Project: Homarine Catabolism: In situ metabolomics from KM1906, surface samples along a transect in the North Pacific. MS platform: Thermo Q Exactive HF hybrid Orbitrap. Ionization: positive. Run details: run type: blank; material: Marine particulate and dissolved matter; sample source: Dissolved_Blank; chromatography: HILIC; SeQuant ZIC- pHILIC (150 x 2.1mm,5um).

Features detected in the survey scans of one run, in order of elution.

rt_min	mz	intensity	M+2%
0.07	143.107	7.5e4	-
0.07	167.107	5.3e4	-
0.07	127.112	4.7e4	-
0.12	400.888	7.4e4	-
0.12	110.061	5.7e4	-
0.12	111.081	5.4e4	-
0.12	127.087	5.3e4	-
0.12	136.076	4.6e4	-
0.12	128.107	3.7e4	-
0.12	124.076	3.7e4	-
0.12	156.102	2.9e4	-
0.12	123.081	2.8e4	-
0.13	408.146	5.1e4	-
0.13	173.117	2.8e4	-
0.13	114.128	2.6e4	-
0.15	363.088	7.5e4	-
0.15	312.229	4.4e4	-
0.15	436.178	2.8e4	-
0.15	154.123	2.0e4	-
0.15	117.114	1.9e4	-
0.16	436.343	5.2e4	-
0.16	106.066	3.7e4	-
0.16	95.019	3.5e4	-
0.16	286.213	3.4e4	-
0.16	358.234	3.2e4	-
0.16	129.091	3.0e4	-
0.16	152.128	2.6e4	-
0.16	107.071	2.4e4	-
0.16	262.238	1.6e4	-
0.18	150.128	4.0e4	-
0.18	388.212	3.3e4	-
0.18	95.069	3.1e4	-
0.18	428.276	2.5e4	-
0.18	475.298	2.3e4	-
0.18	248.164	2.3e4	-
0.18	144.102	1.9e4	-
0.20	358.202	6.2e4	-
0.20	136.112	3.6e4	-
0.20	66.035	2.8e4	-
0.21	73.040	2.2e4	-
0.21	65.027	1.6e4	-
0.24	242.223	2.7e4	-
0.24	437.346	2.2e4	-
0.24	377.244	2.0e4	-
0.24	117.091	1.8e4	-
0.24	180.102	1.8e4	-
0.24	359.205	1.7e4	-
0.26	493.328	2.1e4	-
0.26	154.086	1.6e4	-
0.28	285.200	7.1e4	-
0.28	342.108	6.9e4	-
0.28	319.055	2.3e4	-
0.28	227.342	2.2e4	-
0.28	262.144	1.9e4	-
0.28	83.086	1.8e4	-
0.28	81.071	1.6e4	-
0.29	141.983	2.1e4	-
0.32	324.217	3.3e4	-
0.32	147.080	1.9e4	-
0.34	71.050	3.0e4	-
0.34	452.295	1.9e4	-
0.34	497.970	1.7e4	-
0.34	100.040	1.7e4	-
0.34	166.975	1.7e4	-
0.34	381.385	1.7e4	-
0.34	144.077	1.5e4	-
0.35	255.075	2.9e4	-
0.35	130.123	1.4e4	-
0.37	183.030	2.4e4	-
0.37	131.163	1.8e4	-
0.37	166.050	1.4e4	-
0.39	202.144	1.6e4	-
0.39	215.164	1.5e4	-
0.43	288.113	6.4e4	-
0.43	142.004	2.8e4	-
0.43	225.135	2.2e4	-
0.43	164.107	1.7e4	-
0.45	233.112	6.5e4	-
0.45	85.051	3.5e4	-
0.45	120.056	3.5e4	-
0.45	84.057	2.5e4	-
0.45	287.179	2.1e4	-
0.45	105.070	2.0e4	-
0.45	105.034	1.9e4	-
0.45	371.327	1.7e4	-
0.45	172.170	1.6e4	-
0.45	87.045	1.6e4	-
0.46	96.056	5.5e4	-
0.46	216.095	5.1e4	-
0.46	356.280	2.6e4	-
0.46	113.046	2.3e4	-
0.46	138.091	1.7e4	-
0.46	302.306	1.6e4	-
0.48	158.097	3.4e4	-
0.48	140.143	3.4e4	-
0.48	123.056	2.3e4	-
0.48	231.159	2.0e4	-
0.48	123.081	1.7e4	-
0.48	213.094	1.6e4	-
0.48	360.181	1.5e4	-
0.48	124.040	1.5e4	-
0.48	304.176	1.5e4	-
0.48	93.070	1.4e4	-
0.48	431.385	1.4e4	-
0.49	318.301	2.1e4	-
0.49	159.022	2.1e4	-
0.49	192.138	1.6e4	-
0.49	72.045	1.6e4	-
0.49	149.014	1.5e4	-
0.51	144.081	3.5e4	-
0.51	156.102	1.7e4	-
0.51	213.065	1.7e4	-
0.51	325.081	1.6e4	-
0.53	708.512	4.4e4	-
0.53	77.039	3.4e4	-
0.53	186.185	2.8e4	-
0.53	184.038	2.7e4	-
0.53	156.991	2.4e4	-
0.53	482.405	1.7e4	-
0.53	310.061	1.5e4	-
0.54	91.051	4.0e4	-
0.54	117.103	2.8e4	-
0.54	139.075	2.1e4	-
0.54	166.144	2.1e4	-
0.54	416.374	1.8e4	-
0.54	399.395	1.7e4	-
0.54	211.097	1.6e4	-
0.56	227.334	2.1e4	-
0.56	227.212	1.6e4	-
0.57	208.935	2.0e4	-
0.59	199.054	2.3e4	-
0.59	334.310	1.7e4	-
0.62	288.254	1.5e4	-
0.63	77.039	2.9e4	-
0.63	113.071	2.1e4	-
0.63	153.077	1.5e4	-
0.63	154.123	1.5e4	-
0.63	72.045	1.4e4	-
0.65	105.045	3.8e4	-
0.65	131.107	1.8e4	-
0.65	268.155	1.6e4	-
0.65	228.123	1.6e4	-
0.65	78.956	1.5e4	-
0.65	156.102	1.4e4	-
0.66	493.328	1.9e4	-
0.68	552.871	1.9e4	-
0.68	104.107	1.6e4	-
0.68	213.114	1.6e4	-
0.70	212.033	3.2e4	-
0.71	383.114	2.0e4	-
0.71	402.885	1.9e4	-
0.71	166.975	1.9e4	-
0.71	234.134	1.7e4	-
0.73	157.170	1.5e4	-
0.74	246.243	2.2e4	-
0.74	340.349	1.8e4	-
0.74	117.066	1.7e4	-
0.74	182.022	1.6e4	-
0.74	227.201	1.6e4	-
0.74	104.037	1.5e4	-
0.76	218.212	1.9e4	-
0.76	209.154	1.5e4	-
0.77	262.238	2.0e4	-
0.77	382.877	1.7e4	-
0.77	422.870	1.6e4	-
0.77	180.102	1.5e4	-
0.80	338.056	2.8e4	-
0.80	234.918	2.1e4	-
0.80	384.146	2.1e4	-
0.80	185.117	1.8e4	-
0.80	447.348	1.8e4	-
0.82	313.176	2.6e4	-
0.82	438.379	2.5e4	-
0.82	133.064	1.8e4	-
0.85	191.111	1.8e4	-
0.85	166.050	1.6e4	-
0.85	129.139	1.4e4	-
0.87	199.049	2.2e4	-
0.87	198.149	2.1e4	-
0.88	416.373	1.5e4	-
0.90	314.148	2.1e4	-
0.91	256.059	2.3e4	-
0.91	212.165	1.5e4	-
0.91	278.212	1.4e4	-
0.93	67.030	1.7e4	-
0.95	227.327	1.6e4	-
0.95	202.144	1.5e4	-
0.96	399.109	2.2e4	-
0.96	270.038	1.5e4	-
0.96	138.055	1.5e4	-
0.98	131.163	1.8e4	-
0.99	71.050	2.1e4	-
0.99	172.170	1.5e4	-
1.01	401.887	1.7e4	-
1.01	171.186	1.6e4	-
1.03	240.233	1.6e4	-
1.03	148.039	1.5e4	-
1.04	180.102	1.4e4	-
1.09	416.374	1.7e4	-
1.09	322.910	1.5e4	-
